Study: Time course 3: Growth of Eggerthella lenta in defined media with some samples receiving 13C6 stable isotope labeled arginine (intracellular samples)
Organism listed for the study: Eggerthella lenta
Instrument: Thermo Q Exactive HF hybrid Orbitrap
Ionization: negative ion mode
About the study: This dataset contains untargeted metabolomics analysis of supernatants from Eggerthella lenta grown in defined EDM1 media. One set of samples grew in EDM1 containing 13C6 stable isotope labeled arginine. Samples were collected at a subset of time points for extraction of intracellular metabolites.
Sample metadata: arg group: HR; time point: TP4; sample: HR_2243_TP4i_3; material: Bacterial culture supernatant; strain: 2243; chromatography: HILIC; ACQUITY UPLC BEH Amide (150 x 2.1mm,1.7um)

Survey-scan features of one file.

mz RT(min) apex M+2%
255.930 1.30 2.9e4 -
101.981 1.30 2.2e4 -
271.016 1.30 1.8e4 -
275.906 1.31 1.1e5 -
180.973 1.31 5.4e4 -
102.934 1.31 5.3e4 -
297.153 1.31 3.0e4 -
212.882 1.32 2.0e5 -
118.051 1.32 2.0e5 -
238.858 1.32 1.7e5 -
367.907 1.32 1.7e5 -
241.914 1.32 1.4e5 -
333.839 1.32 1.3e5 -
240.855 1.32 1.1e5 -
290.899 1.32 9.0e4 -
212.911 1.32 8.7e4 -
328.904 1.32 6.1e4 -
297.925 1.32 5.1e4 -
413.852 1.32 4.2e4 -
145.924 1.32 4.1e4 -
231.885 1.32 3.7e4 -
485.842 1.32 3.6e4 -
342.897 1.32 3.4e4 -
314.879 1.32 3.3e4 -
275.824 1.32 3.3e4 -
157.051 1.32 3.0e4 -
472.834 1.32 2.5e4 -
330.900 1.32 1.8e4 -
326.903 1.33 2.1e5 -
393.894 1.33 2.0e5 -
309.901 1.33 2.0e5 -
288.900 1.33 1.8e5 -
264.935 1.33 1.3e5 -
530.866 1.33 1.3e5 -
398.887 1.33 1.2e5 -
392.896 1.33 1.2e5 -
112.648 1.33 1.1e5 -
411.855 1.33 1.1e5 -
401.886 1.33 1.0e5 -
154.974 1.33 9.9e4 -
417.855 1.33 7.4e4 -
75.009 1.33 5.2e4 -
403.883 1.33 4.9e4 -
152.978 1.33 4.7e4 -
341.898 1.33 4.3e4 -
347.890 1.33 4.2e4 -
351.844 1.33 3.9e4 -
263.882 1.33 3.6e4 -
232.764 1.33 3.3e4 -
361.873 1.33 2.8e4 -
273.827 1.33 2.6e4 -
131.091 1.33 2.6e4 -
113.926 1.33 2.5e4 -
242.852 1.33 2.3e4 -
317.930 1.33 2.1e4 -
337.833 1.33 2.0e4 -
271.924 1.33 1.6e4 -
260.916 1.34 5.6e4 -
303.914 1.34 3.2e4 -
356.169 1.34 3.2e4 -
434.845 1.34 2.4e4 -
406.848 1.34 1.9e4 -
404.847 1.35 3.3e4 -
262.912 1.35 2.9e4 -
146.941 1.35 2.7e4 -
430.863 1.35 2.4e4 -
214.081 1.35 1.9e4 -
335.836 1.36 8.1e4 -
202.998 1.36 3.6e4 -
343.868 1.36 3.6e4 -
283.856 1.36 2.8e4 -
277.906 1.36 2.0e4 -
201.113 1.37 1.7e5 -
377.034 1.37 3.6e4 -
167.071 1.37 1.5e4 -
135.045 1.37 1.4e4 -
328.232 1.38 6.6e4 -
101.981 1.38 1.7e4 -
163.897 1.38 1.5e4 -
269.140 1.40 4.1e4 -
215.982 1.40 2.2e4 -
244.013 1.40 2.1e4 -
335.862 1.40 2.0e4 -
119.017 1.40 1.8e4 -
339.200 1.40 1.8e4 -
300.201 1.40 1.8e4 -
467.803 1.40 1.5e4 -
187.935 1.40 1.4e4 -
142.929 1.42 1.8e4 -
201.077 1.42 1.5e4 -
136.863 1.43 1.8e5 -
91.020 1.43 5.0e4 -
340.855 1.43 3.1e4 -
102.934 1.43 2.6e4 -
231.012 1.43 2.4e4 -
157.931 1.43 2.3e4 -
151.040 1.43 2.0e4 -
212.087 1.43 1.9e4 -
150.934 1.43 1.9e4 -
146.046 1.43 1.8e4 -
119.025 1.43 1.5e4 -
137.024 1.44 1.3e5 -
163.025 1.44 7.1e4 -
233.936 1.44 6.1e4 -
221.903 1.44 3.5e4 -
231.996 1.44 3.3e4 -
185.947 1.44 2.6e4 -
298.943 1.44 2.6e4 -
84.009 1.44 2.4e4 -
141.031 1.44 2.4e4 -
190.938 1.44 2.3e4 -
218.974 1.44 2.3e4 -
337.862 1.44 2.2e4 -
145.931 1.44 2.0e4 -
188.888 1.44 1.9e4 -
131.054 1.44 1.8e4 -
112.040 1.44 1.6e4 -
110.025 1.44 1.6e4 -
145.070 1.44 1.6e4 -
146.945 1.44 1.6e4 -
212.999 1.44 1.5e4 -
172.958 1.44 1.5e4 -
152.986 1.46 1.4e5 -
349.867 1.46 1.2e5 -
172.868 1.46 4.8e4 -
388.842 1.46 3.9e4 -
138.860 1.46 3.1e4 -
351.868 1.46 3.1e4 -
96.009 1.46 2.4e4 -
91.007 1.46 2.2e4 -
321.872 1.46 2.2e4 -
231.945 1.46 1.9e4 -
194.082 1.46 1.9e4 -
212.084 1.46 1.5e4 -
318.044 1.47 6.6e4 -
267.047 1.47 5.4e4 -
190.937 1.47 2.3e4 -
250.057 1.47 1.9e4 -
124.004 1.47 1.5e4 -
364.874 1.47 1.5e4 -
200.129 1.48 8.2e4 -
182.897 1.48 4.0e4 -
127.040 1.48 3.4e4 -
157.051 1.49 6.6e4 -
172.025 1.49 4.5e4 -
286.185 1.49 4.4e4 -
154.015 1.49 2.7e4 -
95.025 1.49 2.6e4 -
204.051 1.49 2.5e4 -
319.029 1.49 2.1e4 -
112.004 1.49 1.5e4 -
225.898 1.50 6.6e4 -
205.035 1.50 4.1e4 -
240.028 1.50 2.9e4 -
156.030 1.50 1.8e4 -
241.012 1.50 1.5e4 -
122.025 1.50 1.5e4 -
138.056 1.51 1.8e5 -
182.046 1.51 4.8e4 -
179.035 1.51 1.8e4 -
145.087 1.53 4.8e4 -
185.082 1.53 2.2e4 -
126.881 1.54 3.5e4 -
268.031 1.54 3.0e4 -
216.981 1.54 2.3e4 -
187.025 1.55 2.4e4 -
347.872 1.55 1.5e4 -
212.131 1.56 5.1e4 -
217.866 1.56 3.6e4 -
273.007 1.56 2.7e4 -
328.829 1.56 1.7e4 -
97.066 1.57 7.6e4 -
90.987 1.57 4.8e4 -
101.024 1.57 4.2e4 -
190.878 1.57 3.8e4 -
61.979 1.57 3.5e4 -
212.017 1.57 3.0e4 -
275.880 1.59 5.1e4 -
241.108 1.59 5.0e4 -
231.865 1.59 3.1e4 -
231.945 1.59 1.9e4 -
277.877 1.59 1.7e4 -
197.890 1.60 1.7e5 -
265.851 1.60 7.3e4 -
170.871 1.60 5.8e4 -
229.874 1.60 3.5e4 -
484.791 1.60 2.3e4 -
158.847 1.60 1.9e4 -
184.890 1.60 1.8e4 -
391.872 1.60 1.7e4 -
142.944 1.60 1.5e4 -
342.248 1.60 1.5e4 -
189.940 1.60 1.4e4 -
159.887 1.61 5.9e4 -
231.870 1.61 2.7e4 -
231.918 1.61 2.1e4 -
376.813 1.61 1.8e4 -
82.954 1.62 1.7e5 -
328.232 1.62 4.8e4 -
317.831 1.62 3.7e4 -
83.025 1.62 2.7e4 -
167.932 1.62 2.5e4 -
115.077 1.64 1.6e5 -
84.951 1.64 7.5e4 -
104.035 1.64 5.2e4 -
98.907 1.64 3.5e4 -
263.890 1.64 2.8e4 -
90.999 1.64 1.6e4 -
187.908 1.64 1.6e4 -
129.019 1.65 1.2e5 -
85.030 1.65 1.5e4 -
245.141 1.65 1.5e4 -
153.900 1.66 5.3e4 -
146.971 1.66 2.9e4 -
408.824 1.66 1.6e4 -
230.996 1.67 5.6e4 -
229.108 1.67 2.8e4 -
300.201 1.67 2.4e4 -
183.033 1.67 2.3e4 -
190.938 1.67 2.3e4 -
213.994 1.67 1.9e4 -
272.000 1.67 1.8e4 -
283.963 1.67 1.6e4 -
232.997 1.67 1.4e4 -
184.062 1.69 1.0e5 -
136.895 1.69 1.6e4 -
85.066 1.69 1.5e4 -
100.905 1.69 1.4e4 -
121.030 1.70 2.0e5 -
115.004 1.70 1.3e5 -
197.049 1.70 4.8e4 -
189.113 1.70 4.2e4 -
113.008 1.70 3.4e4 -
326.830 1.70 2.7e4 -
71.014 1.70 2.4e4 -
181.018 1.70 1.9e4 -
80.975 1.70 1.8e4 -
98.939 1.70 1.6e4 -
498.785 1.70 1.5e4 -
321.904 1.70 1.5e4 -
339.839 1.71 6.5e4 -
199.887 1.71 6.1e4 -
190.978 1.71 4.1e4 -
123.902 1.71 3.6e4 -
231.998 1.71 3.2e4 -
264.944 1.71 2.7e4 -
190.918 1.71 2.6e4 -
138.907 1.71 2.4e4 -
198.114 1.71 2.3e4 -
350.868 1.71 2.2e4 -
342.854 1.71 1.9e4 -
131.099 1.71 1.7e4 -
193.927 1.71 1.6e4 -
61.998 1.72 3.4e4 -
212.134 1.72 2.6e4 -
178.051 1.72 2.0e4 -
146.945 1.72 1.9e4 -
124.991 1.72 1.9e4 -
184.915 1.72 1.5e4 -
255.091 1.73 2.1e4 -
182.989 1.73 1.7e4 -
271.922 1.73 1.5e4 -
386.842 1.74 7.2e4 -
307.856 1.74 5.3e4 -
146.971 1.74 3.0e4 -
174.926 1.74 1.8e4 -
179.105 1.74 1.6e4 -
130.059 1.74 1.6e4 -
180.900 1.75 1.1e5 -
128.878 1.75 2.5e4 -
190.859 1.75 2.2e4 -
403.832 1.75 1.7e4 -
327.859 1.75 1.5e4 -
234.934 1.77 7.9e4 -
200.031 1.77 7.8e4 -
138.033 1.77 7.7e4 -
251.029 1.77 4.9e4 -
236.930 1.77 3.4e4 -
335.891 1.77 2.8e4 -
155.897 1.77 1.9e4 -
91.921 1.77 1.6e4 -
118.005 1.77 1.4e4 -
237.931 1.77 1.4e4 -
203.104 1.78 2.2e4 -
100.961 1.78 1.8e4 -
91.030 1.78 1.5e4 -
143.952 1.78 1.5e4 -
173.082 1.79 1.2e5 -
164.836 1.79 7.8e4 -
340.836 1.79 3.8e4 -
227.895 1.79 2.1e4 -
246.114 1.79 1.6e4 -
199.007 1.79 1.6e4 -
311.169 1.79 1.5e4 -
185.028 1.79 1.5e4 -
165.075 1.79 1.5e4 -
103.040 1.80 6.2e4 -
102.934 1.80 2.6e4 -
171.066 1.80 2.0e4 -
189.940 1.80 1.4e4 -
357.881 1.83 1.4e4 -
354.032 1.84 1.8e4 -
390.838 1.84 1.7e4 -
187.889 1.84 1.7e4 -
146.945 1.84 1.4e4 -
258.154 1.85 1.9e4 -
91.020 1.87 5.5e4 -
117.039 1.87 2.4e4 -
190.939 1.87 2.2e4 -
214.938 1.87 1.8e4 -
187.909 1.87 1.6e4 -
114.020 1.87 1.5e4 -
285.909 1.88 4.7e4 -
190.889 1.88 2.5e4 -
482.790 1.88 1.6e4 -
185.082 1.89 2.4e4 -
264.981 1.89 2.3e4 -
192.933 1.89 2.1e4 -
207.012 1.89 1.6e4 -
136.894 1.89 1.5e4 -
105.989 1.90 2.0e5 -
166.059 1.90 2.0e5 -
185.866 1.90 8.9e4 -
98.949 1.90 6.5e4 -
219.846 1.90 5.8e4 -
118.059 1.90 5.2e4 -
315.834 1.90 5.0e4 -
267.848 1.90 5.0e4 -
326.037 1.90 2.5e4 -
145.862 1.90 1.4e4 -
113.024 1.91 5.8e4 -
221.843 1.91 3.6e4 -
147.045 1.91 2.2e4 -
193.932 1.91 1.6e4 -
390.068 1.91 1.5e4 -
192.911 1.91 1.5e4 -
211.028 1.92 5.9e4 -
146.971 1.92 2.7e4 -
188.986 1.92 1.4e4 -
119.050 1.94 1.6e4 -
244.138 1.95 1.2e5 -
112.964 1.95 2.9e4 -
190.919 1.95 2.3e4 -
100.946 1.95 2.1e4 -
167.062 1.95 2.0e4 -
190.921 1.95 1.7e4 -
191.855 1.96 1.3e5 -
143.865 1.96 7.5e4 -
124.955 1.96 3.8e4 -
325.862 1.96 3.3e4 -
217.108 1.96 2.4e4 -
112.972 1.96 2.1e4 -
195.954 1.96 2.0e4 -
187.907 1.96 1.7e4 -
210.884 1.96 1.4e4 -
215.093 1.96 1.4e4 -
91.008 1.97 1.6e4 -
90.988 2.00 5.0e4 -
91.000 2.01 2.0e4 -
94.981 2.01 1.6e4 -
186.898 2.02 1.2e5 -
101.061 2.02 2.2e4 -
356.829 2.02 2.0e4 -
170.884 2.03 1.6e5 -
124.891 2.03 5.0e4 -
68.014 2.03 4.3e4 -
63.993 2.03 3.7e4 -
161.885 2.03 3.7e4 -
73.030 2.03 3.2e4 -
104.928 2.03 3.1e4 -
133.051 2.03 2.3e4 -
119.923 2.03 1.8e4 -
201.077 2.03 1.8e4 -
136.040 2.03 1.7e4 -
223.912 2.03 1.6e4 -
186.906 2.05 4.1e4 -
244.975 2.05 2.9e4 -
202.929 2.05 2.8e4 -
333.900 2.05 2.6e4 -
211.921 2.05 1.8e4 -
201.906 2.05 1.6e4 -
243.971 2.06 5.7e4 -
224.827 2.06 5.4e4 -
163.914 2.06 4.9e4 -
324.846 2.06 4.6e4 -
243.885 2.06 4.2e4 -
211.915 2.06 3.9e4 -
62.985 2.06 3.2e4 -
134.895 2.06 3.1e4 -
184.915 2.06 2.9e4 -
191.001 2.06 2.1e4 -
220.873 2.06 2.0e4 -
288.913 2.06 2.0e4 -
101.925 2.06 1.8e4 -
384.848 2.06 1.6e4 -
126.031 2.06 1.4e4 -
213.917 2.07 2.1e5 -
60.475 2.07 1.9e5 -
163.929 2.07 1.5e5 -
309.860 2.07 1.3e5 -
